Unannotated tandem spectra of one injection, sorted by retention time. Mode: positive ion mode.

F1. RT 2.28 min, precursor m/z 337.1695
m/z 89.059 / 262, 133.084 / 76, 144.073 / 44, 155.101 / 55, 163.031 / 62, 166.091 / 81, 181.037 / 68, 207.053 / 93, 221.134 / 42, 233.070 / 62, 251.079 / 171, 277.093 / 53, 321.118 / 42, 337.169 / 999.

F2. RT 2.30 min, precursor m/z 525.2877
m/z 111.029 / 68, 130.066 / 68, 141.005 / 60, 230.078 / 60, 261.013 / 67, 289.113 / 70, 333.090 / 67, 362.686 / 63, 454.492 / 60, 473.247 / 62, 508.749 / 60, 523.267 / 178, 523.303 / 67, 525.284 / 999.

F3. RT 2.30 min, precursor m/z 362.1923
m/z 89.059 / 164, 93.070 / 33, 144.074 / 29, 144.990 / 26, 161.940 / 26, 171.147 / 29, 175.948 / 34, 177.114 / 96, 316.890 / 34, 324.184 / 30, 342.134 / 36, 343.130 / 33, 359.688 / 27, 362.191 / 999.

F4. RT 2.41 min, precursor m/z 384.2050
m/z 89.060 / 46, 133.087 / 18, 144.075 / 14, 166.089 / 21, 167.099 / 5, 175.078 / 5, 188.107 / 8, 235.077 / 5, 381.699 / 23, 382.200 / 11, 384.205 / 999.

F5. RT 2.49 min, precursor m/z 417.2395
m/z 89.059 / 999, 90.062 / 105, 107.068 / 65, 133.085 / 685, 144.078 / 386, 155.098 / 80, 166.091 / 443, 177.112 / 351, 188.104 / 242, 221.134 / 238, 283.172 / 157, 309.194 / 94, 415.204 / 67, 415.265 / 96.

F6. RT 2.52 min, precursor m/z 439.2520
m/z 89.060 / 999, 90.063 / 84, 124.081 / 56, 133.085 / 616, 144.078 / 243, 166.090 / 616, 177.111 / 359, 186.111 / 61, 188.103 / 238, 221.144 / 76, 265.165 / 60, 283.174 / 113, 350.134 / 72, 437.241 / 174.

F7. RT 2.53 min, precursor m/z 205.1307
m/z 109.064 / 93, 113.960 / 84, 114.970 / 76, 131.088 / 60, 156.976 / 33, 178.117 / 229, 186.181 / 82, 190.010 / 68, 196.126 / 120, 205.129 / 999.

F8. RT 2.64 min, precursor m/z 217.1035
m/z 86.062 / 148, 145.054 / 145, 156.174 / 113, 184.103 / 97, 198.041 / 107, 199.047 / 88, 210.049 / 88, 217.102 / 999.

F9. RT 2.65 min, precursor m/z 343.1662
m/z 141.105 / 37, 169.077 / 53, 188.092 / 38, 204.059 / 38, 217.062 / 44, 241.089 / 39, 277.228 / 44, 319.080 / 37, 326.142 / 54, 326.175 / 55, 332.183 / 36, 341.157 / 227, 341.193 / 71, 343.164 / 999.

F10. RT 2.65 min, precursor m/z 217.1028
m/z 113.099 / 180, 125.079 / 146, 133.922 / 129, 152.072 / 171, 155.004 / 51, 155.070 / 107, 181.085 / 81, 199.052 / 154, 214.089 / 111, 215.090 / 214, 217.102 / 999.

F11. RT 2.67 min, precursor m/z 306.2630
m/z 95.047 / 83, 180.102 / 85, 188.098 / 94, 189.111 / 85, 200.198 / 113, 201.199 / 81, 244.223 / 340, 255.096 / 85, 257.049 / 94, 261.112 / 96, 287.103 / 92, 289.125 / 87, 296.074 / 85, 306.262 / 999.

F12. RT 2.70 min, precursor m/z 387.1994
m/z 86.098 / 57, 91.065 / 60, 147.070 / 58, 173.072 / 64, 191.076 / 69, 215.052 / 75, 253.153 / 59, 287.033 / 57, 335.043 / 59, 351.166 / 69, 371.195 / 103, 385.188 / 146, 385.288 / 99, 387.199 / 999.

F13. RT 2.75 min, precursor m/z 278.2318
m/z 100.075 / 45, 145.098 / 47, 156.072 / 46, 166.112 / 60, 169.934 / 47, 186.186 / 276, 195.110 / 50, 203.073 / 51, 204.948 / 46, 205.100 / 51, 230.206 / 92, 232.932 / 67, 276.231 / 59, 278.230 / 999.

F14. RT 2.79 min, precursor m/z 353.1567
m/z 120.093 / 180, 130.066 / 154, 193.066 / 151, 204.083 / 180, 210.057 / 213, 210.118 / 169, 231.103 / 220, 245.108 / 158, 259.208 / 158, 291.135 / 165, 351.142 / 650, 351.181 / 195, 351.223 / 283, 353.159 / 999.

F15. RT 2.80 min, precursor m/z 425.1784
m/z 95.090 / 76, 117.057 / 112, 117.093 / 112, 121.099 / 99, 166.080 / 81, 223.126 / 78, 228.211 / 78, 229.096 / 117, 283.164 / 146, 305.128 / 106, 365.153 / 509, 366.159 / 79, 423.233 / 147, 425.179 / 999.

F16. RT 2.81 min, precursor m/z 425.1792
m/z 89.058 / 57, 99.042 / 51, 142.942 / 49, 163.106 / 69, 163.150 / 60, 167.056 / 51, 197.094 / 68, 295.171 / 50, 305.135 / 118, 365.156 / 694, 366.153 / 59, 423.110 / 57, 423.163 / 83, 425.177 / 999.

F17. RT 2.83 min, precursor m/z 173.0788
m/z 109.102 / 112, 111.008 / 174, 122.017 / 65, 128.987 / 119, 144.992 / 177, 154.076 / 127, 173.076 / 999.

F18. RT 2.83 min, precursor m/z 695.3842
m/z 89.060 / 26, 159.117 / 27, 267.075 / 20, 284.137 / 20, 324.158 / 19, 328.704 / 20, 374.116 / 20, 447.268 / 20, 462.148 / 24, 507.278 / 27, 570.215 / 21, 573.348 / 28, 693.392 / 21, 695.386 / 999.

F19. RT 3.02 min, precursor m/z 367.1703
m/z 147.116 / 41, 185.033 / 44, 196.129 / 42, 247.128 / 125, 268.099 / 40, 278.039 / 47, 279.089 / 40, 305.170 / 66, 307.110 / 65, 307.151 / 505, 309.168 / 76, 365.166 / 114, 365.260 / 43, 367.171 / 999.

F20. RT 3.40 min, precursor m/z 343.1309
m/z 81.941 / 55, 95.086 / 74, 159.118 / 55, 186.067 / 55, 240.231 / 132, 241.188 / 64, 259.077 / 53, 281.161 / 61, 300.205 / 53, 311.683 / 55, 318.176 / 80, 323.127 / 72, 323.154 / 64, 343.133 / 999.

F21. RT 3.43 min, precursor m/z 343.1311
m/z 111.043 / 49, 211.126 / 60, 219.069 / 70, 225.175 / 41, 233.083 / 58, 240.247 / 47, 261.256 / 42, 267.192 / 54, 283.194 / 44, 300.170 / 42, 317.182 / 39, 318.181 / 92, 319.193 / 58, 343.131 / 999.

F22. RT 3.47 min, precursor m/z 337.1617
m/z 87.023 / 97, 102.975 / 153, 107.089 / 79, 115.055 / 97, 135.115 / 194, 193.086 / 79, 199.024 / 82, 217.116 / 84, 229.066 / 92, 277.145 / 192, 278.147 / 89, 278.190 / 92, 335.218 / 215, 337.158 / 999.

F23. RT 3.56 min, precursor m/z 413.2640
m/z 93.067 / 15, 95.082 / 19, 107.087 / 57, 121.098 / 16, 133.099 / 34, 147.120 / 21, 149.131 / 35, 159.119 / 16, 175.147 / 25, 189.166 / 18, 215.176 / 20, 351.176 / 50, 411.200 / 208, 413.265 / 999.

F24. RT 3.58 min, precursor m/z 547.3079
m/z 89.064 / 35, 105.068 / 22, 123.119 / 15, 124.082 / 14, 131.085 / 15, 135.116 / 21, 168.086 / 14, 231.167 / 16, 234.199 / 18, 245.200 / 15, 246.144 / 18, 521.299 / 15, 545.362 / 436, 547.307 / 999.

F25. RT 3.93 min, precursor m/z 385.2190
m/z 147.117 / 14, 157.103 / 9, 159.118 / 10, 185.092 / 8, 187.055 / 11, 206.167 / 9, 213.161 / 8, 256.124 / 14, 278.016 / 10, 359.216 / 11, 360.226 / 31, 371.255 / 11, 383.228 / 10, 385.219 / 999.

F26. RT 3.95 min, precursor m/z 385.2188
m/z 93.068 / 15, 97.067 / 19, 97.102 / 13, 103.039 / 21, 129.058 / 15, 137.134 / 20, 163.117 / 15, 199.171 / 16, 230.192 / 14, 241.140 / 14, 270.083 / 18, 342.224 / 26, 361.208 / 16, 385.219 / 999.

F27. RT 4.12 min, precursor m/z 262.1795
m/z 119.087 / 42, 143.053 / 31, 145.062 / 58, 172.073 / 34, 173.084 / 46, 187.096 / 34, 188.107 / 40, 201.114 / 60, 214.122 / 162, 229.145 / 485, 230.148 / 56, 244.168 / 904, 245.172 / 80, 262.178 / 999.

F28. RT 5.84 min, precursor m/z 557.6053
m/z 89.098 / 9, 261.244 / 6, 275.228 / 17, 276.233 / 5, 301.255 / 14, 319.272 / 72, 320.275 / 9, 499.574 / 61, 500.578 / 10, 513.559 / 8, 554.595 / 17, 555.100 / 13, 555.587 / 6, 557.606 / 999.

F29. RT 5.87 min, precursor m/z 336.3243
m/z 150.124 / 102, 152.140 / 68, 194.122 / 83, 195.132 / 93, 224.175 / 948, 225.178 / 69, 336.325 / 999.

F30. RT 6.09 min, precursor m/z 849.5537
m/z 275.107 / 8, 283.259 / 6, 311.293 / 24, 312.299 / 22, 539.267 / 11, 565.285 / 8, 669.418 / 8, 761.502 / 7, 791.549 / 17, 792.566 / 7, 845.594 / 10, 846.601 / 11, 847.541 / 38, 849.557 / 999.

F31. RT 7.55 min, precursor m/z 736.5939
m/z 117.089 / 34, 143.107 / 26, 175.132 / 17, 199.167 / 49, 227.199 / 378, 228.200 / 20, 255.234 / 36, 311.290 / 37, 339.291 / 14, 357.275 / 22, 360.303 / 16, 367.355 / 30, 563.487 / 15, 736.593 / 999.

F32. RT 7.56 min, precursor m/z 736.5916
m/z 115.112 / 29, 143.105 / 42, 171.134 / 27, 199.172 / 37, 227.200 / 350, 228.207 / 79, 233.176 / 32, 255.230 / 56, 311.293 / 68, 357.281 / 31, 563.503 / 37, 733.476 / 51, 734.483 / 53, 736.596 / 999.

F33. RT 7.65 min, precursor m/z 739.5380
m/z 171.139 / 11, 309.278 / 17, 310.283 / 11, 457.277 / 15, 736.572 / 7, 739.534 / 999.

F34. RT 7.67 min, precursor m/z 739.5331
m/z 171.135 / 10, 172.136 / 7, 173.144 / 7, 227.201 / 8, 309.278 / 17, 310.279 / 8, 456.692 / 5, 457.276 / 11, 595.426 / 6, 596.419 / 6, 736.591 / 6, 739.534 / 999.

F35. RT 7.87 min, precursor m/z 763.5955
m/z 227.200 / 999, 228.203 / 150, 255.232 / 989, 256.235 / 178.

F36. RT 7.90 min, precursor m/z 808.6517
m/z 171.137 / 17, 199.168 / 10, 227.201 / 169, 228.204 / 17, 255.231 / 194, 256.238 / 31, 283.259 / 14, 288.162 / 13, 311.293 / 42, 334.162 / 8, 352.179 / 17, 804.545 / 11, 805.551 / 10, 808.653 / 999.

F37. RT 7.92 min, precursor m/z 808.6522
m/z 199.169 / 68, 227.201 / 151, 228.205 / 23, 242.161 / 19, 255.232 / 180, 256.235 / 45, 283.264 / 44, 311.295 / 42, 312.299 / 17, 334.163 / 26, 352.177 / 55, 806.588 / 16, 806.636 / 17, 808.652 / 999.

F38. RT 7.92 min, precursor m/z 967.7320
m/z 199.170 / 68, 227.200 / 999, 228.204 / 117, 255.232 / 210, 283.263 / 793, 284.267 / 188, 311.292 / 73, 359.283 / 32.

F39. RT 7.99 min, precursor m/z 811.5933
m/z 199.169 / 23, 200.173 / 23, 310.282 / 18, 807.639 / 16, 808.650 / 51, 809.648 / 505, 811.592 / 999.

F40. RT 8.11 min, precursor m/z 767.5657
m/z 171.137 / 9, 199.170 / 16, 200.169 / 6, 309.279 / 14, 310.285 / 8, 485.304 / 7, 763.602 / 14, 764.624 / 27, 765.565 / 11, 765.627 / 13, 767.565 / 999.

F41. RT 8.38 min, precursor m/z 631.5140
m/z 199.169 / 113, 227.200 / 999, 228.203 / 125, 255.231 / 970, 256.234 / 173, 283.261 / 145, 284.264 / 37.

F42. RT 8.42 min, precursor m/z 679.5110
m/z 147.120 / 11, 171.142 / 13, 305.246 / 16, 309.276 / 26, 311.292 / 35, 483.299 / 14, 617.599 / 13, 656.028 / 13, 676.470 / 30, 676.576 / 25, 677.419 / 17, 677.500 / 12, 677.566 / 16, 679.513 / 999.

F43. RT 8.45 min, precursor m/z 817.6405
m/z 227.200 / 999, 228.204 / 175, 309.278 / 901, 310.281 / 167, 311.288 / 32, 813.607 / 899, 814.612 / 833, 815.614 / 220.

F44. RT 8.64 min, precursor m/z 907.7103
m/z 227.200 / 999, 228.203 / 157, 255.231 / 316, 256.235 / 50, 283.263 / 295, 284.266 / 52, 311.294 / 937, 312.297 / 201.

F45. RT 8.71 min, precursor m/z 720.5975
m/z 199.170 / 148, 227.200 / 893, 228.204 / 119, 255.232 / 249, 256.232 / 57, 283.263 / 999, 284.267 / 233, 311.290 / 109, 312.295 / 31, 525.378 / 32, 720.599 / 367.

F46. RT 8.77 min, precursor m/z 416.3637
m/z 95.087 / 24, 122.072 / 41, 123.079 / 66, 135.079 / 31, 149.095 / 33, 150.067 / 84, 151.075 / 606, 152.079 / 79, 177.089 / 105, 191.106 / 97, 205.122 / 51, 219.136 / 34, 414.391 / 26, 416.364 / 999.

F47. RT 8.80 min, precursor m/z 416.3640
m/z 122.072 / 36, 123.080 / 100, 150.068 / 103, 151.075 / 836, 152.080 / 96, 177.090 / 81, 191.107 / 134, 205.122 / 59, 416.365 / 999.

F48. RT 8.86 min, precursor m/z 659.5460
m/z 199.167 / 37, 227.200 / 939, 228.205 / 191, 255.232 / 546, 256.235 / 79, 283.262 / 999, 284.267 / 191, 311.294 / 75.

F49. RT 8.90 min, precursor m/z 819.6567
m/z 227.200 / 999, 228.204 / 156, 255.231 / 304, 256.236 / 42, 283.263 / 316, 284.266 / 69, 311.295 / 984, 312.298 / 179.

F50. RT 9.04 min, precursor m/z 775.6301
m/z 227.200 / 999, 228.204 / 130, 255.232 / 613, 256.235 / 78, 283.263 / 638, 284.266 / 136, 311.294 / 892, 312.298 / 126.

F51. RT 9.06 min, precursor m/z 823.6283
m/z 227.204 / 7, 255.233 / 13, 256.231 / 9, 283.257 / 7, 309.276 / 24, 310.286 / 7, 311.287 / 16, 541.368 / 5, 819.675 / 10, 820.691 / 75, 821.692 / 43, 823.629 / 999.

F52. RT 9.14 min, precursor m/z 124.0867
m/z 123.094 / 120, 123.975 / 49, 124.086 / 999.

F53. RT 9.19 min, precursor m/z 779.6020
m/z 227.200 / 7, 255.230 / 10, 283.269 / 8, 309.275 / 10, 310.285 / 8, 311.293 / 13, 497.342 / 6, 693.967 / 6, 776.663 / 119, 777.662 / 65, 779.602 / 999.

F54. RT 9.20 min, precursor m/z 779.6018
m/z 255.225 / 8, 309.283 / 15, 310.284 / 9, 311.296 / 6, 551.388 / 8, 655.725 / 5, 776.666 / 112, 777.571 / 5, 777.660 / 65, 779.599 / 999.

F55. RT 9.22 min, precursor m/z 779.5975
m/z 255.236 / 18, 309.273 / 11, 311.287 / 11, 481.027 / 17, 663.307 / 12, 693.975 / 15, 695.308 / 15, 775.917 / 16, 776.549 / 13, 776.659 / 106, 777.033 / 11, 777.441 / 15, 777.666 / 57, 779.600 / 999.

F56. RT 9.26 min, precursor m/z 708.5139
m/z 251.047 / 113, 327.077 / 309, 383.141 / 221, 439.203 / 324, 440.208 / 86, 495.266 / 843, 496.267 / 193, 551.326 / 156, 552.329 / 91, 607.394 / 246, 663.453 / 999, 664.455 / 597, 665.463 / 111, 708.514 / 151.

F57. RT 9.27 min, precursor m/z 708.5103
m/z 251.045 / 166, 327.076 / 274, 383.139 / 170, 384.146 / 82, 439.202 / 462, 440.206 / 132, 495.265 / 863, 496.269 / 222, 551.325 / 259, 552.334 / 131, 607.388 / 311, 663.451 / 999, 664.454 / 507, 708.506 / 233.

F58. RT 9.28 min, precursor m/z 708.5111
m/z 251.047 / 74, 327.075 / 188, 383.140 / 119, 439.200 / 205, 495.263 / 389, 496.266 / 120, 551.328 / 97, 552.329 / 64, 607.390 / 226, 608.390 / 76, 663.454 / 999, 664.454 / 439, 665.460 / 80, 708.512 / 176.

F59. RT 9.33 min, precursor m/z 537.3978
m/z 123.118 / 40, 145.013 / 39, 203.183 / 60, 236.922 / 42, 271.268 / 39, 275.177 / 41, 281.292 / 93, 282.281 / 448, 283.279 / 55, 299.305 / 158, 300.311 / 78, 355.303 / 43, 381.175 / 43, 537.397 / 999.

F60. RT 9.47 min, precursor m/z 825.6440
m/z 283.261 / 13, 284.263 / 19, 821.700 / 8, 822.698 / 9, 825.643 / 999.

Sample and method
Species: Homo sapiens
MS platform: maXis
Study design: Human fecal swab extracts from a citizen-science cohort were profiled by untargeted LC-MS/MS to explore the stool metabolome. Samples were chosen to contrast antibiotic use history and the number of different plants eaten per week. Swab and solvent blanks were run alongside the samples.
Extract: 90% ethanol
Material: feces (swab extract)
Project: AMG 500 09202016
Tags: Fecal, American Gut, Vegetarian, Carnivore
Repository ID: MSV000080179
